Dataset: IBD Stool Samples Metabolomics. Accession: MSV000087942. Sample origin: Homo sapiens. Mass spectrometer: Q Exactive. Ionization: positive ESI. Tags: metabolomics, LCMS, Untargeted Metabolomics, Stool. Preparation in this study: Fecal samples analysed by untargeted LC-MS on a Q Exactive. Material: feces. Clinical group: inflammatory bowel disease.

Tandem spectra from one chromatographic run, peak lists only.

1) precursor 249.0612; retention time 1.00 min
> 50 %: m/z 249.0613
5–20 %: m/z 84.9599,91.8893,102.0548,107.8991,156.0117,184.0873,189.9435,204.1023,226.9226
≤ 5 %: m/z 57.8910,60.8878,60.8894,65.0565,67.9143,95.0493,172.8993

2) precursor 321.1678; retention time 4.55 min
> 50 %: m/z 321.1673
5–20 %: m/z 62.0605,79.0024,93.0700,97.0651,139.0761,176.2267,185.1328,199.1702,261.0776,267.1030

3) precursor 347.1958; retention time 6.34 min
> 50 %: m/z 347.1960
5–20 %: m/z 90.9769,95.0856,179.9946,198.0639
≤ 5 %: m/z 57.0409,58.9659,78.0356,81.0702,91.8885,91.8908,93.0703,99.0442,105.9016,107.0853,109.1018,143.0864,149.0969,207.7915,227.7989,257.0293,307.2254
